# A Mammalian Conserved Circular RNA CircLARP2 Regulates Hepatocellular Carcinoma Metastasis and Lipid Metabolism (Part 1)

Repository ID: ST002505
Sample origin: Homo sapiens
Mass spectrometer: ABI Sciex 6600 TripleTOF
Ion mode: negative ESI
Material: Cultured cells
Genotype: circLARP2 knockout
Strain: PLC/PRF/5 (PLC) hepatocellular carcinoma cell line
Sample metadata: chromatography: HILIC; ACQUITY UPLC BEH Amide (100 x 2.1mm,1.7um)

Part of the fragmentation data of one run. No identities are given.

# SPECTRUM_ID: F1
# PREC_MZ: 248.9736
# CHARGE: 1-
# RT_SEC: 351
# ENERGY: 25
         m/z  Rel. Int. %
     112.985          100
     180.912           13
     180.923            6
     180.973            4
     248.974           80
//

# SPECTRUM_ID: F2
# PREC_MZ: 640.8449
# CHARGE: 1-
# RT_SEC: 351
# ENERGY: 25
         m/z  Rel. Int. %
     116.069           53
     174.956           67
     215.187          100
     242.944           49
     300.902           93
     619.994           51
//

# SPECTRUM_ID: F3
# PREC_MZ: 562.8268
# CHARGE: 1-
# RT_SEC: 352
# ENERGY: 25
         m/z  Rel. Int. %
     106.783           48
     109.208           50
     112.985           73
     157.383           63
     170.588           49
     216.231          100
     222.961           71
//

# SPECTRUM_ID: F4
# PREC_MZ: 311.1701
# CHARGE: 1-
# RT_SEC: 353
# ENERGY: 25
         m/z  Rel. Int. %
     146.961           10
     174.956          100
     242.944            3
     282.882            2
     311.170            7
//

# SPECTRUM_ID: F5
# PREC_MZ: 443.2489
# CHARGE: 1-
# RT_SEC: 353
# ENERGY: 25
         m/z  Rel. Int. %
     102.956           38
     112.985           11
     170.944            8
     174.955           11
     238.933           10
     258.930            8
     359.155          100
     427.218           65
//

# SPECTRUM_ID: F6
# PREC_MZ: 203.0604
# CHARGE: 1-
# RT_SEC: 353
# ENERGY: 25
         m/z  Rel. Int. %
     114.938            6
     118.966           10
     156.999            6
     158.998            4
     161.013          100
     175.065            3
     201.046            3
     203.060           22
//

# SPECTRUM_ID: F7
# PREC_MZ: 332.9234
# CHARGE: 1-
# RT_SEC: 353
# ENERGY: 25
         m/z  Rel. Int. %
     112.985          100
     174.957            8
     196.887           13
     264.939            7
     265.150           23
     301.901            7
     307.024            6
//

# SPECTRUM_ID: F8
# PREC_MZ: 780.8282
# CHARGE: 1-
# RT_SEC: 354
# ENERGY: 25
         m/z  Rel. Int. %
     112.984           20
     154.142           19
     213.839           35
     298.193           17
     301.945           35
     304.914          100
//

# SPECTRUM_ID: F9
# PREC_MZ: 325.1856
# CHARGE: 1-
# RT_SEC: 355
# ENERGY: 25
         m/z  Rel. Int. %
     146.961            9
     174.955           10
     188.950            7
     189.008           30
     325.185          100
//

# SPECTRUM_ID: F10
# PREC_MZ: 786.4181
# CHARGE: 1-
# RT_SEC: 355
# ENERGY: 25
         m/z  Rel. Int. %
     112.107           26
     112.985          100
     242.945           47
     301.944           31
     338.321           28
     584.026           30
     661.105           27
//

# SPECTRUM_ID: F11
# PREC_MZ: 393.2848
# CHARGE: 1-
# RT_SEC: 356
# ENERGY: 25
         m/z  Rel. Int. %
     118.960           15
     123.998          100
     188.934           18
     189.009           25
     262.936           20
     278.914           16
     325.185           43
//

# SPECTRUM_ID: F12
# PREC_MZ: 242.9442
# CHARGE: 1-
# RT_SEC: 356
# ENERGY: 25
         m/z  Rel. Int. %
     146.961           26
     174.956          100
//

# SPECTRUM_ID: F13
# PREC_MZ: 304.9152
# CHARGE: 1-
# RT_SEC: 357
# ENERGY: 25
         m/z  Rel. Int. %
     146.961           17
     174.956          100
     304.915            3
//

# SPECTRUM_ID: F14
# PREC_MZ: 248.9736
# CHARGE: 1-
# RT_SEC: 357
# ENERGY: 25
         m/z  Rel. Int. %
     112.985          100
     180.912           13
     180.923            6
     180.973            3
     248.974           71
//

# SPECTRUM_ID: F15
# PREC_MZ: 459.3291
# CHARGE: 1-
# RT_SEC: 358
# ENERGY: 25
         m/z  Rel. Int. %
      80.895            5
     112.985            5
     119.856            4
     143.116            5
     174.135            5
     174.956            4
     203.835            4
     205.125            5
     213.965           11
     218.080            5
     254.921           12
     322.915            5
     459.330          100
//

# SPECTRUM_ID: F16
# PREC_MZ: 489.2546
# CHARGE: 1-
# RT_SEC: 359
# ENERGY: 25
         m/z  Rel. Int. %
     107.030           10
     148.957           44
     174.956           24
     193.885           12
     216.944          100
     284.933           87
     359.153           59
     376.968           12
     377.822           15
     427.220           32
     443.248           42
//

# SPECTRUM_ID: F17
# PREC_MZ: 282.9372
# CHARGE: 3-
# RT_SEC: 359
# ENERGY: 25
         m/z  Rel. Int. %
     146.961          100
     146.983            9
     152.979           25
     174.957           16
     214.950           23
     215.519           19
     301.943           11
     584.888            9
//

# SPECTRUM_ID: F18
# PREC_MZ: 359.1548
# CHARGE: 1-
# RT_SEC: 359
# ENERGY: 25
         m/z  Rel. Int. %
      96.048            2
     154.899            3
     154.996            2
     164.928            3
     174.956            2
     222.887            2
     359.155          100
//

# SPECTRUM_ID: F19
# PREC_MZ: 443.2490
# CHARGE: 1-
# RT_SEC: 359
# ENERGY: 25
         m/z  Rel. Int. %
     102.956            8
     214.083            3
     359.155          100
     427.218           57
     443.250           12
//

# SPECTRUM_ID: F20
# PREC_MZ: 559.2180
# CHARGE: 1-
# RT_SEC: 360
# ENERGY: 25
         m/z  Rel. Int. %
     211.011            7
     268.327            9
     286.938           17
     301.946           10
     559.218          100
//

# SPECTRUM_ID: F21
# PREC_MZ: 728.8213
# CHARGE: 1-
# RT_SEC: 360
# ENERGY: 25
         m/z  Rel. Int. %
     104.952           44
     112.985           43
     170.105           47
     206.756           41
     259.319           40
     304.917          100
     321.234           45
     409.022           40
//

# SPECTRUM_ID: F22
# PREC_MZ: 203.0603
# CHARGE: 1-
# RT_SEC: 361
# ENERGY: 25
         m/z  Rel. Int. %
     114.938            6
     118.966            9
     156.999            6
     158.997            5
     161.013          100
     184.950            2
     203.060           22
//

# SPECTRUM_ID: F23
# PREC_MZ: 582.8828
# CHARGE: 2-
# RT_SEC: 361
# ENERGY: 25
         m/z  Rel. Int. %
     113.280            7
     167.606            7
     174.956           70
     210.194            7
     214.943           17
     242.944          100
     310.872           10
     310.932           43
     347.999            8
     378.863           17
     378.917           10
     446.851            8
//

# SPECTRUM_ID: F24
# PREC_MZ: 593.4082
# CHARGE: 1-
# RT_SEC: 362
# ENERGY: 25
         m/z  Rel. Int. %
      98.747           76
     108.360           79
     117.553           88
     127.978           69
     142.328           75
     167.696           81
     217.990           99
     477.648          100
//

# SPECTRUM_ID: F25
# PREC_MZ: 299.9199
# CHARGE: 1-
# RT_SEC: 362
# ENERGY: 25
         m/z  Rel. Int. %
     121.457           27
     154.419           28
     183.912           37
     187.941          100
     217.289           35
     231.932           43
//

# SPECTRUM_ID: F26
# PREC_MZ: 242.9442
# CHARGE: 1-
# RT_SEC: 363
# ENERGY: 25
         m/z  Rel. Int. %
     146.961           27
     174.956          100
//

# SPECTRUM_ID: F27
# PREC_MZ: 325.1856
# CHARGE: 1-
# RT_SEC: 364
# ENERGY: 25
         m/z  Rel. Int. %
     112.985            5
     126.904            5
     144.944            4
     146.961            7
     169.025            4
     174.957            9
     189.008           28
     214.844           10
     325.184          100
//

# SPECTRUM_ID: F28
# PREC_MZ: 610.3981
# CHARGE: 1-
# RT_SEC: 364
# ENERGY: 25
         m/z  Rel. Int. %
     109.117           49
     216.238          100
     338.879           55
     348.366           46
     406.871           79
//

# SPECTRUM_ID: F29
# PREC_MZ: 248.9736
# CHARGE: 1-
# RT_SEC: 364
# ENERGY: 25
         m/z  Rel. Int. %
     112.985          100
     180.912            9
     180.923            7
     180.972            3
     248.974           91
//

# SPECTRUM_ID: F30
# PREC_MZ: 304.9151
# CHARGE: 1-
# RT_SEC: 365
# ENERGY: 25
         m/z  Rel. Int. %
     146.961           17
     174.956          100
     304.915            3
//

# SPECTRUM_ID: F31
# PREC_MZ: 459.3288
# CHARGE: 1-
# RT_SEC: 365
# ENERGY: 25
         m/z  Rel. Int. %
     120.004            6
     174.956            6
     214.026           17
     301.944            8
     322.909            7
     369.326            5
     459.330          100
//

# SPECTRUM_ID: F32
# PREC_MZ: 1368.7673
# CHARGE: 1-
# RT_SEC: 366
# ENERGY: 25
         m/z  Rel. Int. %
      87.008           77
     129.976           46
     206.231           46
     272.864           50
     290.089          100
     411.847           59
     415.131           55
//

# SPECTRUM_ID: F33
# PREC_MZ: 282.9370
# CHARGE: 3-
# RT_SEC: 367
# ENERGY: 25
         m/z  Rel. Int. %
     146.960          100
     152.978           18
     174.956           17
     214.949           31
     355.612           14
//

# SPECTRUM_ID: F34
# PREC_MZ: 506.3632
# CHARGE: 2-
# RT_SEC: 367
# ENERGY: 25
         m/z  Rel. Int. %
      80.358            5
      94.700            5
     100.349            4
     114.061            4
     174.956            6
     196.038           12
     215.752            5
     324.190            4
     417.170            4
     506.364          100
     576.520            4
     631.726            4
     750.760            5
//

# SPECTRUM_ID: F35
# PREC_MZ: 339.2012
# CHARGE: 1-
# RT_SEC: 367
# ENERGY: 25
         m/z  Rel. Int. %
     134.976            6
     156.998            5
     174.959            4
     240.168            4
     288.903            9
     339.200          100
//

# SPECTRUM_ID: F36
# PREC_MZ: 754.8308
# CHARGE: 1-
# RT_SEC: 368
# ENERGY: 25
         m/z  Rel. Int. %
     112.985           30
     217.997           30
     278.915          100
     346.901           41
     414.890           51
     562.333           38
     704.155           36
//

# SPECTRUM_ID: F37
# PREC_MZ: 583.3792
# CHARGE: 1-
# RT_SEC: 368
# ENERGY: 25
         m/z  Rel. Int. %
     150.852           21
     174.956          100
     177.098           24
     214.219           47
     242.944           79
     538.078           26
//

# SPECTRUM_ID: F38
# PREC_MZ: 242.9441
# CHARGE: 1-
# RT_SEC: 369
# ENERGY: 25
         m/z  Rel. Int. %
     146.961           26
     174.956          100
//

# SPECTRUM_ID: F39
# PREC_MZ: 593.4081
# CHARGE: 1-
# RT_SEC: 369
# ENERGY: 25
         m/z  Rel. Int. %
      76.932           73
     215.120          100
     215.142           83
     237.971           77
     301.901           74
     321.905           92
     363.126           74
     378.016           74
//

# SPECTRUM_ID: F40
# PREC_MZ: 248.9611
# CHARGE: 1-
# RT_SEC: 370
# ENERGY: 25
         m/z  Rel. Int. %
     112.985          100
     180.912           10
     180.923            5
     180.973            2
//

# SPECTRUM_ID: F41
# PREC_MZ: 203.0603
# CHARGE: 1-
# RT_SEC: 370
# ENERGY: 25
         m/z  Rel. Int. %
     114.938            6
     118.966            9
     156.999            7
     158.998            4
     161.013          100
     175.065            2
     184.950            2
     203.060           22
//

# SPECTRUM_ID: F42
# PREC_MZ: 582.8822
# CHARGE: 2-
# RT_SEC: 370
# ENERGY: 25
         m/z  Rel. Int. %
     174.956           63
     175.479            4
     193.836            4
     194.909            4
     208.209            5
     215.399            8
     215.540            4
     238.098            5
     242.944          100
     258.753            5
     275.421            5
     310.932           32
     378.858           13
     378.921           16
     446.844            8
     593.485            5
     811.682            5
//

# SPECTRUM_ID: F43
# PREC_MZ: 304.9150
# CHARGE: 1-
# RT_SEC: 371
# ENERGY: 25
         m/z  Rel. Int. %
     146.961           17
     174.956          100
     304.915            4
//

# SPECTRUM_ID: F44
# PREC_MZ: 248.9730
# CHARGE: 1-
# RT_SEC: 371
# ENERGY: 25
         m/z  Rel. Int. %
     112.985          100
     180.912           11
     180.924            4
     180.973            3
     248.974           44
//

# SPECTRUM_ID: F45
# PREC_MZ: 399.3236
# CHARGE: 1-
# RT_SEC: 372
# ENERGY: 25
         m/z  Rel. Int. %
     161.970           11
     213.769           42
     234.941           11
     262.939          100
     263.942           18
     268.209           12
//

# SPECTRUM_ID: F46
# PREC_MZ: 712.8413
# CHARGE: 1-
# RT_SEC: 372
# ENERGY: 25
         m/z  Rel. Int. %
      81.882            8
      83.992            7
     112.985           13
     137.067            7
     144.157            6
     174.956           21
     214.773           21
     304.915          100
     372.907           20
     379.891            7
//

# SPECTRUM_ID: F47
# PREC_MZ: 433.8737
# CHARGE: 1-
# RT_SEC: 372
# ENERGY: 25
         m/z  Rel. Int. %
      82.081           15
     164.095           16
     174.956          100
     301.900           23
     395.263           17
//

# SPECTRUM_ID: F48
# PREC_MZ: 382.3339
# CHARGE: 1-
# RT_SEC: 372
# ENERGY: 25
         m/z  Rel. Int. %
      79.878           29
     111.031           28
     178.949          100
     206.775           32
     243.188           33
     246.920           52
     361.189           37
     382.333           40
//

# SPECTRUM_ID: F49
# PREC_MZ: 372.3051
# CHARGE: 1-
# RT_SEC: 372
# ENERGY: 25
         m/z  Rel. Int. %
      86.047            3
     103.920            4
     112.984            2
     145.931            4
     174.956          100
     215.956            5
     223.211            2
     235.928           12
     236.938            3
     246.739            3
     304.916           48
//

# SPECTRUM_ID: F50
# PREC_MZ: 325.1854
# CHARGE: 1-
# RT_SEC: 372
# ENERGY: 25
         m/z  Rel. Int. %
     108.923            1
     144.903            2
     146.960            3
     152.813            1
     174.957            5
     178.950            1
     188.933            1
     189.008           15
     210.949            2
     216.143            1
     256.911            3
     296.870            1
     325.185          100
//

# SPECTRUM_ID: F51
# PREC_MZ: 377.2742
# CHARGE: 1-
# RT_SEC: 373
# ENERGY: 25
         m/z  Rel. Int. %
      84.029           31
     101.919           36
     104.953           75
     173.994           31
     174.956           76
     178.950           39
     200.041           33
     224.940           36
     240.932           40
     301.904          100
//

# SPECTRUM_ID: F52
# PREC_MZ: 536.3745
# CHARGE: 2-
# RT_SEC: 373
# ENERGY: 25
         m/z  Rel. Int. %
      79.043            7
     112.985           36
     174.956           10
     180.975           11
     196.037           10
     215.619           15
     221.104            8
     248.962           25
     250.816            8
     264.935            9
     267.449            9
     316.894            8
     339.328          100
     536.372           76
     683.227            9
     781.817            9
//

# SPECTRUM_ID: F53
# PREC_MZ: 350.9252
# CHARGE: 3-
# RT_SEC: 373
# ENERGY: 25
         m/z  Rel. Int. %
      84.394            9
      89.731           10
     101.688            9
     146.961           48
     158.837           10
     214.949           67
     263.033           13
     282.857           34
     282.939           22
     283.265          100
     307.024           34
     333.002           75
     516.766           10
     588.133            9
     962.965           10
//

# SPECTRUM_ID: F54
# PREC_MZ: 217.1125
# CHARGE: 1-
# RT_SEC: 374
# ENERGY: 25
         m/z  Rel. Int. %
      87.008            8
      96.959            6
     120.962            8
     133.018           11
     143.977            4
     146.961           29
     148.958           40
     159.859            5
     160.067            3
     173.050            7
     175.065          100
     177.980            3
     215.096            3
     217.112           22
//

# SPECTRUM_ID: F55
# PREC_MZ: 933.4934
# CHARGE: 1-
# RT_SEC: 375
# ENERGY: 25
         m/z  Rel. Int. %
     107.053           10
     112.985           10
     152.996           10
     283.243           43
     327.234           94
     680.922           11
     865.511          100
     899.284            9
//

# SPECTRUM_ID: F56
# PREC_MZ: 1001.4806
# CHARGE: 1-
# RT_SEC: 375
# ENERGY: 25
         m/z  Rel. Int. %
      89.125           23
     112.985           32
     183.096           22
     327.236           81
     865.515          100
     999.626           29
//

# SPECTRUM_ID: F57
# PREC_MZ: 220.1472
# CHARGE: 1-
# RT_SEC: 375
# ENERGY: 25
         m/z  Rel. Int. %
      87.881            5
     112.986            8
     126.041            5
     177.035           12
     220.148          100
//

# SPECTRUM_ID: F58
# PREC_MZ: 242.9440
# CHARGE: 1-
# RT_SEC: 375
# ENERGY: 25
         m/z  Rel. Int. %
     146.961           29
     174.956          100
//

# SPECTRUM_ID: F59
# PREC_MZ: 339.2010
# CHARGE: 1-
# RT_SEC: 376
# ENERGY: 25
         m/z  Rel. Int. %
     112.985            2
     134.977            2
     158.928            3
     186.928            1
     202.965            2
     288.902            2
     301.910            3
     310.926            2
     339.201          100
//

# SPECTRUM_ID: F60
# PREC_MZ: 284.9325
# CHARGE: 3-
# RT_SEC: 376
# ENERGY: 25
         m/z  Rel. Int. %
     105.910            5
     122.050            6
     135.334            6
     146.962            7
     148.957          100
     174.957            9
     179.760            6
     188.758            5
     199.306            5
     204.572            6
     214.828            8
     214.848           10
     216.945           30
     216.967           11
     255.326            6
     330.090            7
     426.657            6
//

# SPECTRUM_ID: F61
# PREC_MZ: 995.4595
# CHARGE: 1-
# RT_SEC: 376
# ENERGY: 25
         m/z  Rel. Int. %
     112.986           43
     204.836           33
     328.995          100
     353.305           37
     700.648           41
//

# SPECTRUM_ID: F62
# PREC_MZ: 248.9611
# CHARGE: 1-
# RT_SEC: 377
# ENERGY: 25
         m/z  Rel. Int. %
     112.985          100
     180.912            8
     180.924            5
     180.973            2
//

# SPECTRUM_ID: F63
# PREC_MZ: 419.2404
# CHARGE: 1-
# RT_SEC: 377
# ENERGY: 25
         m/z  Rel. Int. %
     112.985           62
     123.954            3
     174.956           11
     245.175            3
     255.991            3
     283.266           54
     351.253           96
     375.177           10
     375.251            5
     419.241          100
//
